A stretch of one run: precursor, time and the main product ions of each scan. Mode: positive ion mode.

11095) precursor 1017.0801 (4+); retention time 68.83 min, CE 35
dominant (> 40 %) | 901.9174 952.0750 972.1497 983.3311 987.6310 992.1763 999.9847 1005.6259 1081.6277 1082.6564 1132.3138 1215.9962 1217.2434 1371.6849

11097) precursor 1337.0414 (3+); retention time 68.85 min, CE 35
dominant (> 40 %) | 1420.2345 1476.3739 1618.0083
intermediate (10–40 %) | 770.9828 773.1748 1036.2432 1167.2451 1370.1445 1371.0968 1418.9973 1475.5363 1477.3081 1618.8086
minor (≤ 10 %) | 1421.0884

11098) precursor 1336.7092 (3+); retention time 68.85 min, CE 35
dominant (> 40 %) | 1370.9182 1475.2902 1475.9364 1476.7936 1617.3208 1618.3646
intermediate (10–40 %) | 770.9373 1127.5950 1128.4158 1283.6543 1370.0780 1418.6715 1419.4937 1420.2489

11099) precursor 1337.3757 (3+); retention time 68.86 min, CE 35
dominant (> 40 %) | 1419.9301 1476.7911 1618.1021 1619.0619
intermediate (10–40 %) | 773.2112 1037.4750 1128.1354 1169.2434 1268.0881 1370.2219 1371.1750 1421.0045 1475.9596 1477.6010

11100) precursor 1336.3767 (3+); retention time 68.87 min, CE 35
dominant (> 40 %) | 1127.8671 1369.7573 1419.2028 1420.1217 1475.5404 1617.8156 1618.7367
intermediate (10–40 %) | 510.9202 1240.4172 1400.1163 1476.4320 1477.2574 1559.0292 1608.9066

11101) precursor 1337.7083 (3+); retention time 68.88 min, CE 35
dominant (> 40 %) | 1371.7314 1420.9437 1477.2035 1618.1737 1618.9396
intermediate (10–40 %) | 771.0126 773.2466 774.3262 1038.2152 1370.9700 1420.1893 1476.1549 1478.2130 1619.9384

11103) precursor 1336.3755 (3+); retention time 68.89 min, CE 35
dominant (> 40 %) | 1476.4926 1618.6333
intermediate (10–40 %) | 753.6320 771.2039 1054.5007 1080.6586 1119.7495 1215.6775 1308.4784 1370.3497 1522.6991 1616.9961 1617.9254 1755.0002

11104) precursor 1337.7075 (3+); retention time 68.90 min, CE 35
dominant (> 40 %) | 1370.6665 1420.2634 1476.6796 1477.4088 1618.6057 1619.5460
intermediate (10–40 %) | 773.1089 1038.1846 1268.3518 1371.3684 1372.0447 1421.0394 1478.2067 1617.7466

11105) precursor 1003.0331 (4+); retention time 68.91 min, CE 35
dominant (> 40 %) | 840.4009 939.0358 1187.6946 1216.3079
intermediate (10–40 %) | 484.3727 711.4033 826.4275 869.1447 985.5159 1080.5046 1128.7272 1172.9043 1370.7252 1943.0272

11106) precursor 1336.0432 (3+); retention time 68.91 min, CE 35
dominant (> 40 %) | 623.8129 1173.5907 1291.7876 1369.5964 1475.0162 1477.0573 1607.6917 1617.1718
intermediate (10–40 %) | 1291.1514 1617.8091

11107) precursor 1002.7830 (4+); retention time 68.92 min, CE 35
dominant (> 40 %) | 840.2161
intermediate (10–40 %) | 471.5474 711.4176 973.9189 1078.1935 1131.2181 1166.6107
minor (≤ 10 %) | 531.2239 654.1229 774.2822 804.4783 837.2288 984.8140 1370.0045

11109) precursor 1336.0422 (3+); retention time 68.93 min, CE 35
dominant (> 40 %) | 693.0162 1101.0933 1127.4048 1475.7417 1608.6804
intermediate (10–40 %) | 1153.6050 1317.6907 1369.9594 1372.1705 1474.7949

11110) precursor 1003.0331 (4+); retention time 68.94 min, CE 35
dominant (> 40 %) | 692.9578 757.0323 839.9203 840.5466 915.8433 1080.2312 1215.1484
intermediate (10–40 %) | 699.8221 711.2056 773.5692 854.9141 867.9399 983.9580 984.9031

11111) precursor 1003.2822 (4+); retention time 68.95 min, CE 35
dominant (> 40 %) | 693.4674 913.8735 1081.7307 1128.6622 1216.0554
intermediate (10–40 %) | 773.2089 800.6238 840.4868 873.0952 1068.9574 1130.6470 1216.8843 1370.5721 1371.5822

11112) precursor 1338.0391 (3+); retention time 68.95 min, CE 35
dominant (> 40 %) | 1371.0930 1420.5336 1477.0604 1477.7489 1619.0192
intermediate (10–40 %) | 772.9559 1038.1040 1268.2034 1371.9523 1421.6144 1478.4323 1618.2477 1620.0491
minor (≤ 10 %) | 1129.0359

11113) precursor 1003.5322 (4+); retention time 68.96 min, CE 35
dominant (> 40 %) | 780.5146 1079.3947 1166.9183 1216.0088 1217.1135 1370.3649
intermediate (10–40 %) | 791.5045 985.5510 1080.6647 1081.5229 1082.3226 1128.9310 1131.4746 1167.6567

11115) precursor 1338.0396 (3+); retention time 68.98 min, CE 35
dominant (> 40 %) | 1477.2667 1618.7836
intermediate (10–40 %) | 1216.0771 1371.4021 1420.1340 1421.0300 1478.4799 1619.7662
minor (≤ 10 %) | 773.0229 1038.1865 1169.1941 1268.4005 1370.5012 1372.4727

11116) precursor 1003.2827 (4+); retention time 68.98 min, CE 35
dominant (> 40 %) | 840.4974 914.5797 1038.5992 1079.1995 1081.7551 1128.7157 1131.0859 1166.8130 1215.6130
intermediate (10–40 %) | 770.9916 967.9468 1132.2480 1187.5007 1216.4932

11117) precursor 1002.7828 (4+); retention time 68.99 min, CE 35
dominant (> 40 %) | 818.6117 840.3656 955.7206 984.4303
intermediate (10–40 %) | 709.4073 752.6639 765.7242 776.5908 868.3590 873.2958 898.6873 948.1846

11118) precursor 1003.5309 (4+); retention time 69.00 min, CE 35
dominant (> 40 %) | 914.4067 1079.1621 1081.5499 1082.6230 1131.0599 1167.1504 1215.7234
intermediate (10–40 %) | 915.1791 924.1926 1128.7991 1169.6711 1216.6444 1217.2710 1370.9174

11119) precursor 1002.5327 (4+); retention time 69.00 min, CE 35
dominant (> 40 %) | 840.4081 984.6672 1079.2678 1109.7927 1207.0969
intermediate (10–40 %) | 407.2982 624.1480 676.5496 703.4907 726.4540 832.2917 871.6692

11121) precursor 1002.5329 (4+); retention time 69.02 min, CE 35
dominant (> 40 %) | 339.1202 405.1724 756.1464 821.1254 893.7725
intermediate (10–40 %) | 711.0566 721.1382 903.4567 984.2391 1177.1654 1869.7279

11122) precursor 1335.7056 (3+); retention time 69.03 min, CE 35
dominant (> 40 %) | 1290.9922 1317.3707 1475.6882
intermediate (10–40 %) | 720.6469

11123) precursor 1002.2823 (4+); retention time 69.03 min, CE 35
dominant (> 40 %) | 840.7950
intermediate (10–40 %) | 588.1100 675.6379 802.2837 839.4393 972.4646
minor (≤ 10 %) | 693.2847

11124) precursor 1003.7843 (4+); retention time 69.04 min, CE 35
dominant (> 40 %) | 1079.8186 1081.4514 1082.5601 1131.8881 1167.3801 1188.4083 1216.3914
intermediate (10–40 %) | 734.9236 769.6365 1075.8655 1128.7493 1130.0336 1166.5598 1189.7588

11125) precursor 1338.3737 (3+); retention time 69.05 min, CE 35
dominant (> 40 %) | 727.1647 1073.3237 1074.0024 1183.8192 1313.4811 1478.3629 1611.2222 1611.8245 1619.6552 1741.8746
intermediate (10–40 %) | 875.1351 1371.1803 1372.6334 1815.8127

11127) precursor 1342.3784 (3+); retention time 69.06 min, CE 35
dominant (> 40 %) | 771.1086 1223.4993 1282.9077 1420.6929 1476.2877 1483.9468 1486.2045 1617.4047 1625.9303 1691.3978
intermediate (10–40 %) | 1090.1292 1138.9178 1187.2638 1701.9935

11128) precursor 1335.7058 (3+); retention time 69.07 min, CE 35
dominant (> 40 %) | 438.9812 874.5410 989.8383 1142.4310 1291.6700 1386.5880 1475.1128
intermediate (10–40 %) | 1504.8342

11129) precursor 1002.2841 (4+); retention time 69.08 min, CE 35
dominant (> 40 %) | 691.2934 839.2372 872.4694
intermediate (10–40 %) | 307.3479 608.1459 709.7685 744.7496 758.3301 764.3909 822.3997 840.2059 947.6918 956.7144 984.2977

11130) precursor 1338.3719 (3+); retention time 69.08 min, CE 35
dominant (> 40 %) | 1317.1993 1478.8302 1610.5306 1620.3645
intermediate (10–40 %) | 1200.3386 1275.3105 1305.0260 1320.2991 1354.6892 1371.0791 1372.0614 1611.1481 1611.8220 1619.4083

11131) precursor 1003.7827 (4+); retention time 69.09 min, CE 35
dominant (> 40 %) | 516.6730 693.2942 773.3444 851.4438 915.2106 937.4224 1079.9874 1081.8809 1082.9369 1131.0391 1167.3207 1188.0840 1215.8337 1371.6667

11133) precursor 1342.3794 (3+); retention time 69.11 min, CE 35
dominant (> 40 %) | 1089.1564 1268.5667 1378.5040 1475.8960 1476.6836 1485.3816 1617.6978 1626.0114
intermediate (10–40 %) | 1380.1514 1420.7350 1483.8939 1484.5267 1618.7439 1757.5011

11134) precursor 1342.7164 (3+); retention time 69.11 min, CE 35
dominant (> 40 %) | 1378.3923 1380.0137 1429.2010 1476.7391 1478.0699 1484.9010 1486.1462 1518.7764 1553.3510 1618.9275 1626.5054 1627.7982 1629.1281
intermediate (10–40 %) | 770.8752

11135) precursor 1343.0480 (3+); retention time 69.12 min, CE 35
dominant (> 40 %) | 1379.9303 1380.9340 1428.6105 1485.1444 1628.0553 1628.9193
intermediate (10–40 %) | 1226.9017 1322.0715 1371.0024 1378.5520 1477.4720 1478.2924 1486.3361 1487.2006

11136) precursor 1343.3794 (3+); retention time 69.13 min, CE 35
dominant (> 40 %) | 1304.1624 1380.1708 1381.0519 1381.8646 1430.1102 1430.9805 1478.2535 1486.5350 1487.5369 1519.7009 1619.0753 1628.2415 1629.6006 1691.4757

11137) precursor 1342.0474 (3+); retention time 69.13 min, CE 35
dominant (> 40 %) | 1266.1130 1370.5791 1427.4088 1475.5160 1476.4973
intermediate (10–40 %) | 1038.1937 1088.5201 1089.7408 1255.6052 1377.3223 1419.8248 1477.9126 1483.6523 1627.0129

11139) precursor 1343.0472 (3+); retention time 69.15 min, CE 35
dominant (> 40 %) | 1284.0032 1476.9702 1485.1498 1626.7556 1628.5221
intermediate (10–40 %) | 1380.1141 1380.9860 1487.3445 1518.9774 1616.8722 1618.6049 1629.3555 1702.8428 1759.1500

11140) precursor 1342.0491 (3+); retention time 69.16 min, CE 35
dominant (> 40 %) | 1368.8905 1377.2921 1419.3190 1420.7833 1484.4154 1491.2513
intermediate (10–40 %) | 1053.0940 1168.2517 1239.6722 1297.0704 1370.7036 1426.9391 1476.2802 1477.1556

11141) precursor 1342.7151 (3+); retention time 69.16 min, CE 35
dominant (> 40 %) | 1255.2029 1371.9558 1380.2120 1475.9550 1477.0957 1484.7908 1618.4941 1626.4154
intermediate (10–40 %) | 868.6039 1184.4951 1188.4197 1303.3469 1430.7378 1627.2266

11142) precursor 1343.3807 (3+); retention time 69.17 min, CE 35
dominant (> 40 %) | 1628.4344 1629.1698
intermediate (10–40 %) | 1303.6519 1328.2461 1372.1539 1380.7369 1381.4691 1421.3253 1478.9733 1486.3429 1487.2112 1618.7723 1620.1915 1701.7054

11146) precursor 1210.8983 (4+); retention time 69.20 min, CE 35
dominant (> 40 %) | 1262.0482 1471.2539 1476.9736
intermediate (10–40 %) | 1048.3167 1194.3506 1358.1110 1394.4718 1427.9341
minor (≤ 10 %) | 1054.3735 1192.1951 1285.2600 1289.1445 1465.3676 1786.2336

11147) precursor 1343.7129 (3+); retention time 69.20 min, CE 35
dominant (> 40 %) | 1380.5582 1628.7408 1629.6259
intermediate (10–40 %) | 1304.7593 1314.0488 1381.7335 1382.4104 1431.3121 1485.8993 1487.1881 1488.1459 1617.7274 1619.7670 1627.7109

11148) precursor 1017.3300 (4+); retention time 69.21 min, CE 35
dominant (> 40 %) | 860.4015 951.2792 952.1478 987.4800 1082.3533 1216.4023 1217.2780 1371.8907
intermediate (10–40 %) | 817.3146 1109.4288 1131.8187 1186.5560 1218.1744 1289.1676

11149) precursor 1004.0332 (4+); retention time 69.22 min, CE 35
dominant (> 40 %) | 1132.0256 1216.8972
intermediate (10–40 %) | 676.4545 694.1919 782.0392 804.3920 818.4083 841.4253 873.5746 944.1780 962.9636 985.4392 1082.8225 1372.3153

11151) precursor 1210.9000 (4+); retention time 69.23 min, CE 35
dominant (> 40 %) | 1476.9935
intermediate (10–40 %) | 1054.5375 1164.8318 1256.4351 1261.8542 1384.9705 1394.2358 1422.3351 1471.0863 1477.7828 1550.3361
minor (≤ 10 %) | 959.1387 986.1401 1012.1759

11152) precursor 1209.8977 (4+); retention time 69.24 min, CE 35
dominant (> 40 %) | 885.6882 1331.7169 1397.0105 1478.6239
intermediate (10–40 %) | 409.8798 918.4165 994.5233 1140.5452 1177.9810 1190.9066 1191.5408 1261.0160 1475.8514 1893.9739

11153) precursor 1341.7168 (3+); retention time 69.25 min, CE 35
dominant (> 40 %) | 786.2282 907.1281 1060.3123 1320.4489 1369.2656 1399.3456 1419.2821 1475.8907 1484.3718 1541.6521 1617.7109 1618.9191 1691.3684
intermediate (10–40 %) | 785.0557

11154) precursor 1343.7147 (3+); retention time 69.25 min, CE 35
dominant (> 40 %) | 1322.7920 1371.9192 1381.6296 1431.0374 1519.5564 1619.3787 1620.3163 1628.1178 1628.9653
intermediate (10–40 %) | 1304.7649 1380.4059 1421.2601 1486.2772 1488.1545

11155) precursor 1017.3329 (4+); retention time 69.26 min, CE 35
dominant (> 40 %) | 901.2599 914.7126 949.9458 951.0645 951.9954 1001.0771 1081.9773 1083.0281 1131.8892 1216.9272 1217.6384 1370.7618 1371.9255 1372.9419

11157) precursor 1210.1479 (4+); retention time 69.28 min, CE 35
dominant (> 40 %) | 1476.1412
intermediate (10–40 %) | 612.1200 622.7356 658.3372 794.1152 1047.4260 1098.1704 1244.9077 1261.2554 1387.6823 1450.5074 1464.1377 1537.4873 1771.2770

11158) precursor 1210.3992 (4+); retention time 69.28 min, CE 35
dominant (> 40 %) | 1476.3209
intermediate (10–40 %) | 950.2922 1261.8818 1393.5760 1413.9244 1427.4797 1470.3346 1471.1606 1557.8479
minor (≤ 10 %) | 839.1031 1419.3389 1464.1981 1477.2039 1507.9630

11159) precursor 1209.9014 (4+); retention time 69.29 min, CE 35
dominant (> 40 %) | 1036.4857 1392.9392 1475.7672
intermediate (10–40 %) | 659.5659 881.3473 1047.3484 1126.0944 1138.8372 1155.9592 1429.7698 1565.9076 1611.1787 1642.3544 1864.6746

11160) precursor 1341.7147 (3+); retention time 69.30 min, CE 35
dominant (> 40 %) | 1369.6772 1476.3307 1617.0046 1618.3214
intermediate (10–40 %) | 594.1449 1051.7216 1054.4937 1370.3943 1420.2943 1477.1940 1478.0856 1481.6560 1484.9788 1625.5111

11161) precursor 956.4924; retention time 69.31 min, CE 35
dominant (> 40 %) | 794.2995
minor (≤ 10 %) | 671.4094 705.4661 776.3344 818.4665 902.3649 920.4356

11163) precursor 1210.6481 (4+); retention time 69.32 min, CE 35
dominant (> 40 %) | 1470.6449 1476.4635
intermediate (10–40 %) | 1054.1794 1064.6669 1166.2562 1261.5278 1262.5741 1332.0654 1355.8690 1393.5052 1427.6329 1477.6898 1610.8661 1892.7001

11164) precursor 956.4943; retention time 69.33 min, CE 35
dominant (> 40 %) | 794.2917
intermediate (10–40 %) | 705.3773
minor (≤ 10 %) | 671.4764 776.4091 818.3820 902.4910 920.4371

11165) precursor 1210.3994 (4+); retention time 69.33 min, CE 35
dominant (> 40 %) | 1261.3997 1470.4156 1476.2922
intermediate (10–40 %) | 579.6711 1054.4537 1393.4860 1427.2076 1451.7512 1464.0750 1477.1637
minor (≤ 10 %) | 885.2267 1157.6952 1255.4695 1458.4672

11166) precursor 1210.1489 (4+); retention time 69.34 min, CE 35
dominant (> 40 %) | 1261.0264 1393.2582 1427.1030 1470.0197 1476.0323
intermediate (10–40 %) | 544.2705 1043.1748 1102.8994 1255.3022 1428.4866 1557.7697 1583.6320 1757.3724 1891.4894

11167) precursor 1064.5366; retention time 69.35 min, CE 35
dominant (> 40 %) | 1028.3843 1046.3157
intermediate (10–40 %) | 866.4341
minor (≤ 10 %) | 921.9615

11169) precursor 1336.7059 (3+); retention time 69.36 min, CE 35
dominant (> 40 %) | 1370.7983 1420.3175 1475.5336 1476.5475 1617.4867 1618.4230
intermediate (10–40 %) | 771.0767 1121.8856 1167.1464 1265.9265 1369.2737 1370.0610 1419.3019 1610.1454

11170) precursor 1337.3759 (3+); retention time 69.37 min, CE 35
dominant (> 40 %) | 1370.9321 1420.1298 1476.2495 1477.1982 1477.9022 1617.9587 1619.0112
intermediate (10–40 %) | 1037.7803 1081.6337 1128.1465 1167.7439 1369.9684 1371.8457 1420.7393

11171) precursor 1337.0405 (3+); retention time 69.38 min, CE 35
dominant (> 40 %) | 1370.8557 1475.9847 1476.9637 1617.9323 1618.8561
intermediate (10–40 %) | 771.0250 1036.4449 1037.5183 1127.9209 1169.1166 1266.3523 1369.7117 1419.3397 1420.3383

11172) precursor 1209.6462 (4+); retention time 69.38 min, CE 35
dominant (> 40 %) | 1261.6655 1476.5741
intermediate (10–40 %) | 1054.2366 1062.1284 1250.1150 1255.8533 1356.1279 1394.0365 1421.1331 1427.4921 1470.2889 1470.9192
minor (≤ 10 %) | 410.2416 1351.0273

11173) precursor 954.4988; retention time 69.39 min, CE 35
dominant (> 40 %) | 792.3870
intermediate (10–40 %) | 703.4235
minor (≤ 10 %) | 671.3860 774.3588 816.4854 900.4006 918.4445

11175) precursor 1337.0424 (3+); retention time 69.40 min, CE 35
dominant (> 40 %) | 1370.4551 1419.4838 1420.4116 1475.4747 1476.3798 1477.1974 1617.7933 1618.6815
intermediate (10–40 %) | 773.1820 1036.2582 1169.3954 1215.8950 1266.5010 1371.2550

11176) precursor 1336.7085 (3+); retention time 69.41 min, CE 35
dominant (> 40 %) | 1370.3732 1420.2440 1475.8522 1476.7412 1618.2444
intermediate (10–40 %) | 1036.1688 1037.2292 1174.1622 1267.5638 1268.3530 1369.3777 1419.2028 1609.0258 1617.0961

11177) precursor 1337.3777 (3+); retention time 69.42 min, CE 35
dominant (> 40 %) | 1420.2087 1475.9990 1476.7897 1618.0219 1619.0361
intermediate (10–40 %) | 773.1078 1038.1885 1166.6265 1266.2904 1369.9712 1370.7756 1371.6840 1421.2318 1477.5953

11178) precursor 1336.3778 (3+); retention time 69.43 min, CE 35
dominant (> 40 %) | 1475.5858
intermediate (10–40 %) | 589.5493 770.7502 882.4103 1011.1292 1037.4580 1172.9736 1370.3395 1419.5106 1476.4672 1524.6862 1616.7992 1617.8450 1620.6331

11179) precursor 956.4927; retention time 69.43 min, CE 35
dominant (> 40 %) | 795.4634
intermediate (10–40 %) | 794.4670
minor (≤ 10 %) | 672.5236 705.5240 706.5204 777.4526 819.6221 903.4890 921.4070

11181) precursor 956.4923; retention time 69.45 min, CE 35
dominant (> 40 %) | 795.3807
intermediate (10–40 %) | 794.4744
minor (≤ 10 %) | 672.4711 705.4573 706.4970 777.5214 819.4788 903.4633 921.3469

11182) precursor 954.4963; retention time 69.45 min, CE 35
dominant (> 40 %) | 792.4163
intermediate (10–40 %) | 703.3945
minor (≤ 10 %) | 671.4484 774.4503 816.4645 900.4419 918.4258

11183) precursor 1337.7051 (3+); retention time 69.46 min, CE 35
dominant (> 40 %) | 1370.7057 1420.7438 1477.1448 1618.6229 1619.6259
intermediate (10–40 %) | 1037.7501 1128.6570 1371.5680 1372.2030 1420.0431 1421.4938 1478.0905
minor (≤ 10 %) | 1268.2212 1749.3221

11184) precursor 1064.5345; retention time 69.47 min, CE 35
dominant (> 40 %) | 1028.3079 1046.3149
minor (≤ 10 %) | 866.6417

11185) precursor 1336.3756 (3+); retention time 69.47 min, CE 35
dominant (> 40 %) | 1370.1194 1418.8190 1475.3514 1476.3317 1617.8799
intermediate (10–40 %) | 623.9070 881.5592 1036.1350 1037.6895 1173.3992 1213.0480 1243.2576 1268.3857 1370.7256

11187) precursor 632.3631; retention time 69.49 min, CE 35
dominant (> 40 %) | 435.3844 579.3461
intermediate (10–40 %) | 417.3220
minor (≤ 10 %) | 597.3182

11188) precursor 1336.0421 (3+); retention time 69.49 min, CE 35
dominant (> 40 %) | 607.0639 1011.7222 1149.1445 1173.4822 1311.1285 1369.6348 1418.6600 1533.7882
intermediate (10–40 %) | 551.7964 1006.7881 1266.3398 1313.4651 1617.2437 1737.4896

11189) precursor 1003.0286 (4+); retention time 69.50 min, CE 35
dominant (> 40 %) | 840.0876
intermediate (10–40 %) | 581.3422 693.5732 913.9613 942.3936 949.9548 1078.8232 1080.9794 1128.8231 1167.1228 1188.6316 1215.0690 1293.8846
minor (≤ 10 %) | 927.8383

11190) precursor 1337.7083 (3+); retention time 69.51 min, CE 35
dominant (> 40 %) | 1371.4103 1420.8037 1476.5011 1477.3322 1618.7289
intermediate (10–40 %) | 773.1201 1038.6156 1267.8484 1269.4275 1370.4229 1420.1465 1421.6252 1477.9559 1619.6447

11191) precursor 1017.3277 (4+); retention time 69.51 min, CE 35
dominant (> 40 %) | 817.5082 902.7977 914.6007 943.7458 974.4958 998.8867 1082.8164 1085.1221 1216.1948 1268.6780 1294.8866 1347.0922 1372.7079 1396.6215

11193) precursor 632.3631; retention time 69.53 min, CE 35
dominant (> 40 %) | 435.3615 579.2751
intermediate (10–40 %) | 417.4453
minor (≤ 10 %) | 596.7941 614.2027

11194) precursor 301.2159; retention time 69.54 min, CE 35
dominant (> 40 %) | 175.1053
intermediate (10–40 %) | 151.0438 283.2309 286.0771
minor (≤ 10 %) | 122.9503 133.0840 173.1400 265.1526

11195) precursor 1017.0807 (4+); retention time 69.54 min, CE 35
dominant (> 40 %) | 379.2128 744.5209 883.1300 898.9384 936.1410 972.7692 1007.9642 1063.0791 1081.6664 1082.8831 1083.5094 1132.3049 1211.6505 1372.2251

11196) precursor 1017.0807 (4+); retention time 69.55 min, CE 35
dominant (> 40 %) | 785.2452 824.9557 901.8647 952.3760 979.6741 987.2943 991.4427 999.4038 1081.9465 1082.7676 1216.4934 1371.3392 1398.0881 1416.3322

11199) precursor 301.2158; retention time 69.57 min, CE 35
dominant (> 40 %) | 175.1987
intermediate (10–40 %) | 151.0895 283.1931 286.1319
minor (≤ 10 %) | 123.0959 133.0298 173.1502 265.2624

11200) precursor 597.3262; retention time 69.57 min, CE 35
dominant (> 40 %) | 553.0397 579.2387
intermediate (10–40 %) | 310.9750 389.1789 433.1252 509.2242 516.2009 525.3139 537.1705 551.4673
minor (≤ 10 %) | 287.2627 303.1890 569.4221 580.3044

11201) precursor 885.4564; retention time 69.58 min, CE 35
dominant (> 40 %) | 723.2598
intermediate (10–40 %) | 634.3481
minor (≤ 10 %) | 600.3492 705.4224 747.3659 796.5240 831.5206 849.4268

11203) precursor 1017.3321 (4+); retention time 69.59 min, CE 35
dominant (> 40 %) | 805.8300 951.3007 967.8712 982.9185 985.8187 996.7646 1001.4385 1083.0642 1216.9258 1399.5436
intermediate (10–40 %) | 693.3306 827.4550 1282.8560 1398.2677

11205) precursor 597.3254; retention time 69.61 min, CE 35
dominant (> 40 %) | 579.3097
intermediate (10–40 %) | 269.0727 349.3273 395.3879 433.2484 435.4193 458.3915 483.4236 509.1970 537.2475 539.4101 552.5763 553.2193 561.1571

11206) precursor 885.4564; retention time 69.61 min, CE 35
dominant (> 40 %) | 723.4367
intermediate (10–40 %) | 634.3433
minor (≤ 10 %) | 600.3688 705.3168 722.7663 747.5088 796.3903 831.3942 849.4384

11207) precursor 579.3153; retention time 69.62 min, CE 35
dominant (> 40 %) | 367.2443 395.2381 435.4073 543.4435 561.3527
intermediate (10–40 %) | 267.0459 269.2616 293.0926 311.2426 339.2255 349.1145 377.1293 505.3362 525.4397

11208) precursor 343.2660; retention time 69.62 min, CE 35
dominant (> 40 %) | 325.1983
minor (≤ 10 %) | 307.2343

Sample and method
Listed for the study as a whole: Petroselinum crispum, blank sample
MS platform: LTQ-FT (Thermo Fisher Scientific)
Sample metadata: treatment: greenhouse grown, 34S labeled; organism: Petroselinum crispum; tissue: shoot
Data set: LC-MS analysis of parsley
Repository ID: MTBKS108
